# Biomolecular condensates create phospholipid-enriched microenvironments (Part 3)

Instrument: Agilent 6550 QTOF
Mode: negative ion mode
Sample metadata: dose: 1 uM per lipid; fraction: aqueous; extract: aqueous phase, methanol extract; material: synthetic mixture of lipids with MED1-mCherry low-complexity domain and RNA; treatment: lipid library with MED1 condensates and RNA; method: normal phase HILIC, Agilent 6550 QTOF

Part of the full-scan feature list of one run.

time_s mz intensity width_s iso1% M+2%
508 491.009 9.3e3 17 - -
508 545.015 9.2e3 17 - -
508 207.051 8.4e3 6 - -
508 607.019 7.3e3 7 - -
508 297.011 7.3e3 5 - -
508 414.021 7.0e3 4 - -
508 494.022 6.9e3 8 - -
508 521.016 6.7e3 16 - -
509 411.030 3.9e4 22 - -
509 276.997 1.7e4 63 - -
509 530.993 1.7e4 20 - -
509 238.985 1.2e4 13 - -
509 412.026 1.0e4 17 - -
509 377.003 9.9e3 11 - -
509 487.018 9.6e3 19 - -
509 505.012 9.3e3 20 - -
509 477.001 8.9e3 14 - -
509 485.010 8.8e3 18 - -
509 493.013 8.8e3 19 - -
509 523.010 8.5e3 18 - -
509 511.008 8.5e3 17 - -
509 647.039 8.4e3 19 - -
509 517.019 8.3e3 9 - -
509 471.013 8.1e3 16 - -
509 823.059 7.9e3 6 - -
509 483.018 7.8e3 17 - -
509 215.679 7.8e3 7 - -
509 461.010 7.5e3 12 - -
509 445.010 7.0e3 9 - -
509 278.005 6.8e3 10 - -
509 585.020 6.7e3 4 - -
510 299.010 8.0e3 18 - -
510 437.015 7.9e3 17 - -
510 415.014 7.6e3 15 - -
510 563.023 7.5e3 13 - -
510 463.017 7.3e3 18 - -
510 251.867 7.0e3 8 - -
510 466.018 6.9e3 10 - -
510 489.016 6.9e3 16 - -
510 529.016 6.8e3 17 - -
510 617.034 6.8e3 12 - -
510 631.021 6.5e3 7 - -
510 561.019 6.5e3 10 - -
511 199.170 3.5e4 109 - -
511 97.961 3.3e4 49 - -
511 173.081 3.2e4 18 - -
511 207.139 3.1e4 86 - -
511 156.928 2.0e4 49 - -
511 182.012 1.0e4 16 - -
511 407.142 1.0e4 10 - -
511 236.884 1.0e4 9 - -
511 236.998 9.0e3 6 - -
511 457.014 8.7e3 18 - -
511 555.013 7.9e3 16 - -
511 251.093 7.4e3 16 - -
511 353.341 6.7e3 13 - -
512 216.909 3.8e4 17 - -
512 274.896 1.7e4 27 - -
512 218.945 1.5e4 19 - -
512 509.003 1.4e4 8 - -
512 281.103 1.3e4 54 - -
512 210.992 1.3e4 8 - -
512 226.003 1.2e4 14 - -
512 314.868 1.1e4 11 - -
512 423.011 1.1e4 52 - -
512 317.019 1.1e4 17 - -
512 177.935 9.7e3 18 - -
512 241.006 9.1e3 18 - -
512 274.018 9.1e3 15 - -
512 127.002 8.9e3 20 - -
512 427.004 8.7e3 17 - -
512 201.113 8.6e3 17 - -
512 188.002 8.5e3 14 - -
512 456.809 8.2e3 8 - -
512 113.989 7.8e3 8 - -
512 425.015 7.8e3 18 - -
512 519.016 7.7e3 19 - -
512 547.015 7.7e3 9 - -
512 513.018 7.5e3 17 - -
512 535.015 7.0e3 17 - -
512 593.017 6.4e3 6 - -
513 94.981 3.2e4 98 - -
513 234.995 2.1e4 71 - -
513 1035.994 1.8e4 53 - -
513 270.991 1.6e4 56 - -
513 197.020 1.3e4 16 - -
513 195.925 1.2e4 6 - -
513 231.007 1.2e4 18 - -
513 376.997 1.1e4 14 - -
513 435.007 1.0e4 39 - -
513 212.984 9.8e3 14 - -
513 708.074 8.7e3 18 - -
513 193.036 8.6e3 6 - -
513 115.040 8.5e3 8 - -
513 286.001 7.6e3 12 - -
513 628.949 6.8e3 5 - -
514 294.944 2.3e4 70 - -
514 336.860 1.9e4 18 - -
514 196.886 1.9e4 12 - -
514 227.040 1.9e4 68 - -
514 165.020 1.4e4 48 - -
514 418.059 1.2e4 8 - -
514 298.020 1.1e4 17 - -
514 240.132 1.1e4 53 - -
514 178.963 1.0e4 16 - -
514 246.996 1.0e4 7 - -
514 129.019 8.3e3 6 - -
514 443.012 8.0e3 19 - -
514 481.017 7.9e3 18 - -
514 320.012 7.5e3 13 - -
514 178.934 7.5e3 10 - -
514 128.998 7.3e3 11 - -
514 242.221 7.3e3 18 - -
514 447.016 7.2e3 13 - -
514 501.016 7.0e3 10 - -
514 430.019 6.2e3 9 - -
515 141.017 3.7e4 109 - -
515 119.035 1.7e4 65 - -
515 284.941 1.4e4 18 - -
515 215.347 1.3e4 21 - -
515 61.018 1.1e4 51 - -
515 185.117 9.1e3 21 - -
515 295.890 7.2e3 10 - -
515 446.019 6.5e3 9 - -
516 171.139 3.5e4 89 - -
516 211.134 2.5e4 77 - -
516 199.134 1.2e4 52 - -
516 121.030 1.2e4 52 - -
516 352.035 1.1e4 7 - -
516 320.995 1.1e4 7 - -
516 158.939 1.1e4 50 - -
516 289.003 1.0e4 8 - -
516 279.195 9.8e3 22 - -
516 79.957 8.9e3 12 - -
516 367.213 8.2e3 15 - -
516 297.244 8.0e3 16 - -
516 138.020 7.9e3 15 - -
516 236.002 7.3e3 14 - -
517 331.037 3.0e4 15 - -
517 374.898 2.5e4 54 - -
517 296.922 2.3e4 51 - -
517 213.186 2.2e4 69 - -
517 226.994 1.9e4 66 - -
517 330.028 1.7e4 13 - -
517 250.146 1.3e4 52 - -
517 294.982 1.2e4 34 - -
517 980.018 1.1e4 52 - -
517 273.009 1.0e4 20 - -
517 281.248 1.0e4 20 - -
517 407.013 9.4e3 18 - -
517 333.021 9.3e3 17 - -
517 297.007 9.0e3 11 - -
517 324.918 8.2e3 13 - -
517 287.007 7.9e3 16 - -
517 397.012 7.6e3 17 - -
517 283.009 7.3e3 14 - -
517 404.019 7.2e3 6 - -
518 334.863 2.8e4 27 - -
518 171.101 2.2e4 45 - -
518 182.989 1.9e4 71 - -
518 185.155 1.9e4 71 - -
518 365.236 1.5e4 58 - -
518 359.003 1.3e4 14 - -
518 116.072 1.1e4 6 - -
518 227.164 1.1e4 9 - -
518 337.205 1.0e4 21 - -
518 213.150 9.9e3 52 - -
518 412.841 9.1e3 11 - -
518 395.244 8.5e3 18 - -
518 267.233 8.0e3 18 - -
518 372.866 8.0e3 7 - -
518 453.008 7.8e3 16 - -
518 575.019 7.0e3 8 - -
518 497.017 6.5e3 12 - -
518 515.027 6.5e3 9 - -
519 157.124 3.1e4 103 - -
519 143.108 2.4e4 76 - -
519 227.131 1.2e4 52 - -
519 197.155 8.7e3 16 - -
519 208.935 8.1e3 7 - -
519 332.020 8.1e3 15 - -
519 257.139 7.6e3 18 - -
519 204.993 7.5e3 6 - -
519 266.017 6.2e3 8 - -
520 251.129 3.9e4 120 19 -
520 293.946 2.8e4 77 - -
520 247.940 2.5e4 68 - -
520 306.962 2.3e4 68 - -
520 297.280 2.2e4 71 - -
520 311.295 1.2e4 52 - -
520 205.160 1.1e4 51 - -
520 452.875 1.0e4 17 - -
520 371.868 8.8e3 9 - -
520 34.968 8.8e3 6 - -
520 206.015 8.5e3 10 - -
520 352.865 8.2e3 15 - -
520 186.085 8.2e3 14 - -
520 430.835 8.1e3 9 - -
520 200.999 7.1e3 8 - -
521 195.139 9.4e3 8 - -
521 356.038 8.9e3 19 - -
521 199.098 7.7e3 12 - -
521 265.108 7.3e3 17 - -
521 345.146 7.2e3 8 - -
521 126.905 6.8e3 9 - -
522 351.030 1.3e4 9 - -
522 337.022 7.9e3 9 - -
522 461.014 7.7e3 5 - -
522 337.898 7.0e3 6 - -
522 300.017 6.4e3 7 - -
523 276.046 3.3e4 17 - -
523 243.087 3.2e4 11 - -
523 219.101 1.2e4 20 - -
523 369.007 1.2e4 14 - -
523 393.267 9.0e3 22 - -
524 129.056 1.8e4 71 - -
524 382.018 1.5e4 16 - -
524 364.033 1.3e4 13 - -
524 358.021 1.1e4 27 - -
524 385.008 8.5e3 6 - -
525 401.997 2.0e4 15 - -
525 516.000 1.2e4 11 - -
525 147.030 1.1e4 14 - -
526 444.022 9.8e3 27 - -
527 525.143 3.7e4 10 - -
527 260.444 8.6e3 9 - -
528 174.088 2.1e4 23 - -
528 231.003 1.0e4 18 - -
529 135.971 1.1e4 51 - -
529 244.057 1.0e4 13 - -
529 306.030 9.2e3 5 - -
530 680.450 1.6e4 12 - -
530 278.184 1.1e4 52 - -
531 460.019 1.3e4 21 - -
531 243.061 1.1e4 6 - -
531 154.014 9.4e3 7 - -
531 443.016 7.4e3 5 - -
532 159.067 3.3e4 50 - -
532 305.999 1.8e4 15 - -
532 261.032 1.4e4 14 - -
532 418.026 1.3e4 37 - -
532 219.101 1.2e4 25 - -
532 461.013 8.4e3 26 - -
532 416.022 6.9e3 21 - -
533 88.040 3.3e4 14 - -
533 157.001 1.8e4 68 - -
533 430.835 1.1e4 14 - -
533 270.252 1.0e4 27 - -
533 103.004 9.5e3 29 - -
533 197.020 8.3e3 20 - -
533 299.010 7.8e3 20 - -
533 295.889 7.4e3 8 - -
533 483.022 6.7e3 10 - -
534 242.148 1.7e4 58 - -
534 161.044 1.4e4 7 - -
534 204.016 1.2e4 16 - -
534 320.999 1.2e4 25 - -
534 156.029 1.1e4 10 - -
534 204.066 1.1e4 6 - -
534 385.004 9.9e3 28 - -
534 338.013 9.8e3 8 - -
534 195.139 9.5e3 24 - -
534 269.213 8.8e3 19 - -
534 345.146 8.7e3 15 - -
534 395.244 8.6e3 24 - -
534 252.133 8.3e3 26 - -
534 212.980 8.2e3 19 - -
534 169.060 8.1e3 5 - -
534 197.155 7.7e3 24 - -
534 383.015 7.5e3 12 - -
534 182.015 7.1e3 16 - -
535 250.001 1.1e4 12 - -
535 325.311 9.7e3 27 - -
535 305.003 9.6e3 9 - -
535 186.085 8.6e3 15 - -
535 452.876 7.6e3 10 - -
535 199.016 7.6e3 10 - -
535 437.014 7.5e3 25 - -
535 300.016 7.3e3 12 - -
535 427.006 7.3e3 11 - -
535 372.020 7.1e3 8 - -
536 132.924 4.0e4 165 - -
536 301.030 2.1e4 14 - -
536 253.144 1.8e4 65 - -
536 173.046 1.6e4 8 - -
536 302.997 1.5e4 56 - -
536 351.006 1.4e4 14 - -
536 236.004 1.2e4 27 - -
536 468.024 9.1e3 17 - -
536 399.014 8.8e3 26 - -
536 273.008 8.2e3 22 - -
536 282.028 8.1e3 11 - -
536 689.043 7.2e3 4 - -
536 265.008 7.1e3 9 - -
536 407.017 6.9e3 12 - -
537 236.141 2.0e4 67 - -
537 371.004 1.5e4 30 - -
537 238.982 1.3e4 31 - -
537 418.076 1.3e4 38 - -
537 425.017 9.1e3 7 - -
537 241.006 8.7e3 22 - -
537 237.000 8.0e3 17 - -
537 320.017 7.8e3 14 - -
537 266.024 7.7e3 13 - -
537 366.019 7.5e3 11 - -
538 728.988 1.3e4 7 - -
538 307.009 8.9e3 14 - -
538 284.014 8.3e3 19 - -
538 393.267 8.2e3 26 - -
538 285.993 7.8e3 10 - -
538 196.030 7.7e3 9 - -
538 264.021 7.7e3 11 - -
538 429.017 7.6e3 14 - -
538 242.221 7.0e3 10 - -
539 253.914 4.1e4 53 - -
539 711.000 2.3e4 8 - -
539 707.005 2.0e4 14 39 100
539 378.982 1.8e4 7 - -
539 552.942 1.6e4 9 - -
539 210.006 1.5e4 18 - -
539 730.985 1.4e4 7 - -
539 732.985 1.3e4 6 - -
539 713.005 1.1e4 4 - -
539 618.057 9.5e3 8 - -
539 127.002 8.4e3 16 - -
539 140.988 8.4e3 21 - -
539 118.051 8.3e3 4 - -
539 188.005 7.9e3 12 - -
539 648.067 7.4e3 7 - -
539 489.019 7.3e3 23 - -
540 548.944 3.5e4 10 24 60
540 176.995 3.0e4 12 26 -
540 376.980 2.9e4 7 - -
540 616.059 1.7e4 54 - -
540 647.071 1.2e4 9 - -
540 271.926 1.1e4 27 - -
540 323.071 1.0e4 18 - -
540 411.014 8.8e3 20 - -
541 367.012 2.7e4 21 33 -
541 266.931 2.5e4 52 - -
541 403.016 2.4e4 22 36 -
541 177.994 1.8e4 10 - -
541 649.068 1.0e4 10 - -
541 431.003 1.0e4 9 - -
541 473.013 9.8e3 8 - -
541 337.205 9.2e3 27 - -
541 372.867 9.1e3 13 - -
541 139.999 8.1e3 21 - -
541 394.021 7.2e3 8 - -
541 551.021 6.6e3 13 - -
542 185.057 3.0e4 18 - -
542 269.139 2.0e4 66 - -
542 645.082 1.7e4 13 - -
542 284.941 1.1e4 26 - -
542 166.016 9.6e3 14 - -
542 170.012 9.3e3 25 - -
542 450.021 8.0e3 16 - -
542 401.018 8.0e3 26 - -
542 448.025 7.7e3 20 - -
542 481.018 7.6e3 9 - -
542 220.004 6.8e3 7 - -
542 308.010 6.6e3 7 - -
542 501.022 6.3e3 13 - -
543 101.061 1.5e4 54 - -
543 722.999 1.1e4 11 - -
543 725.000 8.6e3 6 - -
543 215.061 8.5e3 8 - -
543 634.061 8.5e3 25 - -
543 537.019 7.0e3 7 - -
544 317.028 1.5e4 23 - -
544 333.026 1.2e4 12 - -
544 505.015 7.8e3 23 - -
545 703.007 2.3e4 10 45 67
545 196.904 1.5e4 31 - -
545 308.188 1.1e4 53 - -
545 238.984 1.1e4 13 - -
545 141.067 1.0e4 15 - -
545 329.017 9.0e3 15 - -
545 451.011 8.2e3 22 - -
545 485.014 7.5e3 23 - -
546 467.016 2.4e4 10 - -
546 469.010 8.7e3 13 - -
546 612.055 7.8e3 7 - -
546 402.016 7.2e3 10 - -
547 323.524 1.9e4 54 - -
547 330.893 1.8e4 52 - -
547 610.072 1.6e4 9 - -
547 441.006 1.1e4 15 - -
547 202.946 1.1e4 23 - -
547 207.006 9.8e3 25 - -
547 755.055 8.7e3 7 - -
548 716.996 3.4e4 12 41 83
548 699.008 2.8e4 9 38 94
548 464.977 2.2e4 13 - -
548 424.988 1.5e4 4 - -
548 216.994 1.1e4 7 - -
548 426.993 9.7e3 11 - -
548 708.086 9.3e3 15 - -
548 1067.005 8.5e3 5 - -
548 667.123 8.1e3 4 - -
